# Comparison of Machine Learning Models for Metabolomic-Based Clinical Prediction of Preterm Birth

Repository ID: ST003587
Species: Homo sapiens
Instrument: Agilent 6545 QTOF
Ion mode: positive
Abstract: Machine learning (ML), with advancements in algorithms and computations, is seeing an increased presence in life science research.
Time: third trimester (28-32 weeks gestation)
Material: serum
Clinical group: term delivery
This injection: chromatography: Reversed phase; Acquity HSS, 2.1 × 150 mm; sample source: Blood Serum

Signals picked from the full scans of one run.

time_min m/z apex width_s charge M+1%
6.40 242.114 5.9e2 4 - -
6.41 375.216 8.1e2 8 - -
6.41 351.177 6.1e2 14 - -
6.43 252.123 3.3e3 3 - -
6.43 285.130 3.2e3 4 1 13
6.43 255.193 1.2e3 3 - -
6.43 265.104 8.3e2 6 - -
6.43 212.037 5.8e2 3 - -
6.44 337.161 2.0e3 3 1 18
6.44 121.089 6.2e2 3 - -
6.44 122.096 1.8e3 4 - -
6.44 293.195 1.5e3 5 - -
6.44 329.156 1.1e3 8 - -
6.44 271.151 4.7e2 10 - -
6.45 397.229 7.0e2 9 2 47
6.45 310.222 6.1e2 6 - -
6.45 243.157 1.7e3 6 - -
6.46 195.099 1.4e3 5 - -
6.46 105.033 6.2e2 3 - -
6.46 297.166 4.9e2 38 - -
6.47 341.193 5.6e2 3 - -
6.47 268.225 4.9e2 4 - -
6.48 279.120 8.8e2 9 - -
6.48 311.182 6.6e2 20 - -
6.48 246.242 2.9e3 3 - -
6.48 241.177 6.5e2 4 - -
6.49 241.104 8.1e2 4 - -
6.50 419.242 6.3e2 7 - -
6.51 214.143 5.2e2 3 - -
6.51 314.232 4.9e2 7 - -
6.52 238.178 9.6e2 4 - -
6.53 302.032 1.6e3 3 - -
6.53 433.275 1.1e3 9 - -
6.53 304.028 1.0e3 3 - -
6.53 339.177 6.3e2 10 - -
6.54 477.302 1.6e3 8 1 27
6.54 219.175 7.0e2 5 - -
6.55 432.256 1.4e3 5 - -
6.55 323.182 5.4e2 11 - -
6.55 441.255 4.7e2 7 - -
6.56 193.120 1.8e3 7 - -
6.56 291.120 5.1e2 6 - -
6.57 297.130 1.3e3 4 - -
6.57 107.085 6.4e2 16 - -
6.57 219.099 8.3e2 5 - -
6.58 259.130 5.1e2 3 - -
6.59 267.120 2.4e3 5 1 14
6.59 253.141 2.4e3 6 - -
6.59 263.125 2.2e3 6 1 15
6.59 521.328 2.0e3 9 1 27
6.59 227.104 8.7e2 4 - -
6.60 122.096 1.5e3 5 - -
6.60 144.139 1.6e3 3 - -
6.60 211.133 7.2e2 5 - -
6.60 236.162 5.9e2 4 - -
6.60 228.159 5.8e2 5 - -
6.61 261.169 2.0e3 3 1 17
6.61 311.109 5.6e2 4 - -
6.61 208.133 5.5e2 4 - -
6.62 157.083 5.3e2 41 - -
6.62 387.234 1.5e3 6 1 19
6.62 305.134 1.1e3 4 - -
6.62 170.575 8.7e2 4 - -
6.62 287.183 6.9e2 9 - -
6.63 263.161 3.0e3 4 1 19
6.63 331.208 8.8e2 7 - -
6.63 214.143 6.6e2 4 - -
6.63 560.399 4.5e2 9 - -
6.64 243.158 2.2e3 4 1 18
6.64 565.355 2.0e3 9 1 25
6.64 285.165 1.5e3 4 - -
6.64 156.138 5.9e2 5 - -
6.65 251.162 4.5e2 13 - -
6.66 285.130 2.3e3 4 1 14
6.66 610.384 5.8e2 10 - -
6.66 369.142 4.5e2 6 - -
6.67 401.168 2.1e3 3 1 20
6.67 131.002 4.7e2 3 - -
6.67 142.562 1.4e3 3 - -
6.68 109.101 2.4e3 3 - -
6.68 609.381 2.0e3 9 - -
6.68 227.125 1.2e3 5 - -
6.68 188.000 4.6e2 2 - -
6.69 311.146 9.3e2 10 - -
6.69 289.096 9.2e2 3 - -
6.69 147.031 6.4e2 60 - -
6.70 183.101 2.8e3 13 1 14
6.70 123.081 1.5e3 16 - -
6.71 653.407 1.7e3 8 1 31
6.71 170.154 6.7e2 4 - -
6.72 271.115 2.6e3 5 1 15
6.72 375.234 1.0e3 5 - -
6.72 360.211 8.3e2 9 - -
6.74 399.162 2.9e3 4 1 17
6.74 697.433 9.6e2 10 1 35
6.75 208.133 8.9e2 3 - -
6.76 253.177 7.2e2 3 - -
6.76 247.130 5.6e2 15 - -
6.76 741.458 5.1e2 7 - -
6.77 269.172 5.8e2 6 - -
6.77 155.107 5.3e2 7 - -
6.77 177.089 9.4e2 4 - -
6.78 382.224 1.1e3 9 2 39
6.78 297.130 1.1e3 4 - -
6.78 237.146 2.9e3 5 1 15
6.78 261.109 2.2e3 3 - -
6.78 257.172 6.4e2 5 - -
6.79 334.237 1.9e3 3 1 17
6.79 226.974 1.3e3 3 - -
6.79 356.218 5.4e2 2 - -
6.80 404.237 1.1e3 8 - -
6.80 419.260 5.8e2 7 - -
6.80 193.120 1.4e3 4 - -
6.80 107.966 5.0e2 64 - -
6.81 267.120 1.1e3 8 - -
6.81 178.122 5.6e2 5 - -
6.82 205.083 7.3e2 18 - -
6.82 210.146 2.3e3 3 - -
6.82 188.164 1.3e3 4 - -
6.82 231.099 8.4e2 4 - -
6.82 213.112 5.9e2 6 - -
6.82 126.549 5.7e2 4 - -
6.82 217.081 5.6e2 3 - -
6.82 401.759 5.5e2 9 - -
6.83 426.250 9.2e2 8 - -
6.83 182.985 9.1e2 152 - -
6.83 339.177 4.8e2 9 - -
6.85 423.773 4.9e2 8 - -
6.86 219.175 7.4e2 7 - -
6.86 426.752 4.8e2 7 - -
6.87 171.117 4.8e2 3 - -
6.87 448.264 8.1e2 9 2 49
6.87 61.007 7.5e2 72 - -
6.88 315.177 2.7e3 3 1 17
6.88 467.799 4.6e2 6 - -
6.88 205.120 3.1e3 4 1 12
6.89 264.158 1.2e3 3 - -
6.89 470.277 6.2e2 9 2 62
6.90 369.141 1.3e3 4 1 21
6.90 487.214 2.1e3 3 1 25
6.91 301.198 2.2e3 6 - -
6.91 259.054 9.9e2 3 - -
6.91 319.118 6.7e2 3 - -
6.91 137.096 1.1e3 7 - -
6.91 149.540 8.8e2 4 - -
6.91 121.101 6.1e2 16 - -
6.91 177.128 5.3e2 6 - -
6.91 146.565 5.0e2 5 - -
6.91 135.081 4.8e2 4 - -
6.92 125.096 2.0e3 4 - -
6.92 132.549 1.5e3 4 - -
6.92 142.056 9.7e2 4 - -
6.92 153.091 9.1e2 4 - -
6.92 302.044 7.7e2 3 - -
6.92 112.036 6.1e2 4 - -
6.92 162.068 5.8e2 3 - -
6.92 323.182 5.1e2 14 - -
6.92 223.130 4.9e2 11 - -
6.92 202.120 4.9e2 5 - -
6.92 449.211 2.9e3 2 1 21
6.92 271.151 1.6e3 5 - -
6.92 157.122 1.3e3 4 - -
6.92 203.128 1.2e3 3 - -
6.92 107.085 6.6e2 5 - -
6.92 355.172 4.8e2 4 - -
6.93 222.102 1.9e3 3 2 26
6.93 298.073 1.3e3 3 - -
6.93 443.195 1.2e3 3 - -
6.93 282.101 9.3e2 4 - -
6.93 287.079 7.3e2 4 - -
6.93 180.138 5.9e2 5 - -
6.93 257.047 5.5e2 3 - -
6.93 251.104 5.4e2 6 - -
6.93 149.133 5.3e2 7 - -
6.93 226.181 2.3e3 3 1 15
6.93 289.141 5.0e2 12 - -
6.94 113.963 2.4e3 170 - -
6.94 244.190 1.9e3 4 - -
6.94 214.151 5.7e2 6 - -
6.94 219.138 7.1e2 4 - -
6.94 291.120 6.9e2 10 - -
6.95 223.094 1.0e3 3 - -
6.95 492.289 5.0e2 9 - -
6.96 251.162 8.8e2 16 - -
6.96 123.081 8.3e2 8 - -
6.96 323.146 6.7e2 12 - -
6.96 279.039 1.1e3 4 - -
6.96 160.957 5.3e2 43 - -
6.96 339.141 5.1e2 8 - -
6.97 355.208 6.9e2 4 - -
6.97 423.199 9.1e2 4 - -
6.98 158.154 9.8e2 4 - -
6.99 193.120 8.7e2 6 - -
6.99 316.247 7.6e2 3 - -
6.99 256.130 6.1e2 4 - -
6.99 328.247 4.5e2 3 - -
6.99 265.104 7.4e2 3 - -
6.99 313.161 5.0e2 4 - -
7.00 169.086 1.0e3 14 - -
7.01 259.130 5.7e2 8 - -
7.01 123.116 5.1e2 12 - -
7.02 209.152 1.0e3 5 - -
7.02 151.148 5.1e2 4 - -
7.03 167.107 4.8e2 10 - -
7.03 253.140 1.6e3 5 - -
7.03 186.149 6.3e2 4 - -
7.04 122.964 1.1e3 89 - -
7.04 173.164 5.3e2 2 - -
7.04 283.151 1.3e3 4 - -
7.05 233.115 3.1e3 4 1 12
7.05 337.197 6.7e2 4 - -
7.06 265.141 1.1e3 14 - -
7.06 97.969 4.6e2 71 - -
7.06 313.198 8.6e2 5 - -
7.06 163.075 6.1e2 3 - -
7.07 249.146 1.3e3 13 - -
7.07 442.336 9.3e2 6 - -
7.07 211.133 6.8e2 6 - -
7.07 281.172 5.0e2 10 - -
7.07 269.172 4.8e2 10 - -
7.08 292.152 7.3e2 4 - -
7.08 223.130 4.5e2 3 - -
7.08 291.120 1.5e3 4 - -
7.09 123.081 1.3e3 5 - -
7.09 623.396 1.3e3 10 1 31
7.09 236.162 1.1e3 10 - -
7.10 253.104 2.1e3 4 1 15
7.10 251.125 1.4e3 12 - -
7.10 285.130 1.1e3 4 - -
7.10 491.316 7.7e2 10 - -
7.10 221.115 5.2e2 6 - -
7.11 191.164 7.1e2 4 - -
7.11 579.370 1.1e3 10 - -
7.11 535.344 8.4e2 11 1 30
7.11 91.007 4.5e2 14 - -
7.12 142.976 6.3e2 42 - -
7.12 285.203 6.2e2 3 - -
7.12 667.422 1.2e3 9 - -
7.12 81.521 5.8e2 28 - -
7.13 253.177 1.4e3 4 1 22
7.13 153.127 6.2e2 3 - -
7.14 490.297 1.5e3 5 - -
7.14 269.136 8.6e2 6 - -
7.14 341.193 2.9e3 5 1 20
7.14 263.125 1.3e3 4 - -
7.14 186.956 8.9e2 48 - -
7.14 711.448 8.7e2 10 1 34
7.15 411.245 1.4e3 10 - -
7.15 367.218 8.7e2 9 2 38
7.15 142.041 5.9e2 4 - -
7.15 389.732 5.6e2 11 - -
7.15 121.528 5.1e2 2 - -
7.15 423.198 9.5e2 4 - -
7.15 292.188 6.0e2 4 - -
7.17 145.065 1.0e3 4 - -
7.17 117.069 6.8e2 4 - -
7.17 411.747 5.1e2 10 - -
7.17 389.233 1.2e3 9 - -
7.17 455.271 9.5e2 10 2 52
7.17 408.767 6.4e2 8 - -
7.17 381.119 5.7e2 5 - -
7.17 270.206 4.7e2 3 - -
7.18 107.085 6.4e2 4 - -
7.18 369.122 6.1e2 4 - -
7.18 755.474 5.6e2 11 - -
7.18 239.164 2.7e3 4 1 15
7.18 185.569 2.0e3 4 2 28
7.18 125.096 1.8e3 4 - -
7.18 292.211 1.7e3 4 1 23
7.18 328.096 1.4e3 3 - -
7.18 433.259 1.2e3 10 - -
7.18 221.154 9.2e2 4 - -
7.18 320.183 7.9e2 4 - -
7.18 370.129 6.4e2 4 - -
7.18 609.290 5.7e2 3 - -
7.18 153.091 4.7e2 3 - -
7.19 329.104 3.1e3 3 1 16
7.19 227.059 2.3e3 4 - -
7.19 171.101 1.9e3 4 - -
7.19 263.161 1.7e3 7 - -
7.19 603.280 1.0e3 3 - -
7.19 615.307 6.1e2 3 - -
7.19 354.158 5.5e2 3 - -
7.19 404.125 4.8e2 4 - -
7.19 359.137 2.0e3 4 1 17
7.19 158.154 1.7e3 4 - -
7.19 382.144 1.0e3 5 - -
7.19 602.274 5.3e2 2 - -
7.19 169.595 4.8e2 4 - -
7.20 178.085 2.0e3 4 - -
7.20 373.219 1.7e3 6 1 20
7.20 376.127 5.2e2 4 - -
7.20 203.094 5.1e2 3 - -
7.20 433.760 5.1e2 10 - -
7.20 301.198 8.5e2 13 - -
7.20 452.793 6.7e2 9 2 43
7.20 165.056 5.5e2 4 - -
7.21 477.285 8.4e2 8 2 41
7.21 499.297 7.1e2 9 2 54
7.21 430.780 6.2e2 9 - -
7.21 353.192 5.9e2 5 - -
7.22 321.166 9.0e2 9 - -
7.22 448.304 6.7e2 3 - -
7.22 223.096 6.4e2 3 - -
7.22 181.086 5.5e2 4 - -
7.23 252.635 1.4e3 3 - -
7.23 430.294 8.8e2 3 - -
7.23 521.312 5.3e2 8 2 69
7.23 488.298 3.3e3 3 1 29
7.23 412.283 1.0e3 4 - -
7.23 390.225 6.0e2 3 - -
7.23 474.807 4.6e2 10 - -
7.24 478.352 9.6e2 3 - -
7.25 266.145 1.8e3 3 2 30
7.25 339.177 5.1e2 7 - -
7.25 291.156 1.2e3 9 - -
7.25 170.083 8.8e2 5 - -
7.25 57.069 7.6e2 5 - -
7.25 164.078 5.3e2 8 - -
7.26 241.141 2.2e3 5 - -
7.26 219.159 2.2e3 4 - -
7.26 131.002 2.0e3 5 - -
7.26 320.101 1.1e3 4 - -
7.26 150.072 6.9e2 4 - -
7.27 188.000 2.6e3 4 - -
7.27 127.112 2.0e3 4 - -
7.27 327.141 1.1e3 5 - -
7.27 347.208 9.9e2 2 - -
7.27 313.097 8.8e2 4 - -
7.27 285.166 7.6e2 6 - -
7.27 246.119 5.3e2 3 - -
7.27 172.028 1.0e3 4 - -
7.27 345.223 9.3e2 11 - -
7.27 255.114 7.6e2 4 - -
7.27 217.119 6.2e2 5 - -
7.28 175.081 4.8e2 4 - -
7.28 209.114 2.1e3 4 - -
7.29 384.295 4.5e2 6 - -
7.29 445.276 1.7e3 6 1 19
7.29 95.086 4.7e2 4 - -
7.31 389.249 1.8e3 10 - -
7.31 219.173 5.7e2 3 - -
7.31 428.320 4.7e2 11 - -
7.33 433.275 1.2e3 10 - -
7.33 90.008 8.1e2 6 - -
7.34 167.143 2.0e3 4 - -
7.34 185.154 1.6e3 5 - -
7.34 123.116 8.7e2 4 - -
7.34 255.156 8.5e2 5 - -
7.34 275.124 5.2e2 7 - -
7.35 156.578 5.6e2 2 - -
7.35 132.567 5.0e2 4 - -
7.35 351.177 1.3e3 5 - -
7.35 499.229 9.6e2 3 - -
7.35 477.300 7.4e2 10 - -
7.35 117.091 5.4e2 4 - -
7.36 355.211 9.3e2 3 - -
7.36 279.193 5.6e2 8 - -
7.36 105.033 1.5e3 4 - -
7.36 159.554 1.0e3 4 - -
7.36 247.093 9.8e2 4 - -
7.36 337.198 6.4e2 5 - -
7.36 277.083 5.1e2 4 - -
7.37 125.986 2.6e3 89 - -
7.37 390.248 1.9e3 4 1 19
7.37 323.080 1.1e3 4 - -
7.37 123.081 7.9e2 7 - -
7.37 259.130 4.9e2 11 - -
7.38 226.052 2.3e3 3 - -
7.38 355.143 2.0e3 2 1 22
7.38 90.507 1.9e3 54 - -
7.38 169.053 1.6e3 3 - -
7.38 271.050 1.5e3 4 - -
7.38 249.109 1.4e3 4 - -
7.38 243.055 1.3e3 4 - -
7.38 216.097 1.2e3 4 - -
7.38 267.078 1.0e3 3 - -
7.38 101.949 8.2e2 12 - -
7.38 90.976 7.3e2 7 - -
7.38 199.181 5.6e2 3 - -
7.38 210.080 1.4e3 3 - -
7.38 84.959 1.2e3 89 - -
7.38 296.256 1.0e3 2 - -
7.38 267.156 7.7e2 14 - -
7.38 215.059 5.4e2 3 - -
7.38 70.991 5.1e2 37 - -
7.39 87.044 1.1e3 4 - -
7.39 158.154 8.4e2 3 - -
7.39 218.115 5.2e2 3 - -
7.39 205.143 2.3e3 3 - -
7.39 222.170 7.7e2 3 - -
7.40 402.169 9.0e2 2 - -
7.40 387.204 4.9e2 4 - -
7.40 332.182 4.5e2 3 - -
7.41 237.109 5.6e2 7 - -
7.41 309.129 2.5e3 6 - -
7.41 170.083 1.9e3 8 - -
7.41 307.099 1.0e3 4 - -
7.42 230.248 1.1e3 5 - -
7.43 263.123 1.8e3 6 - -
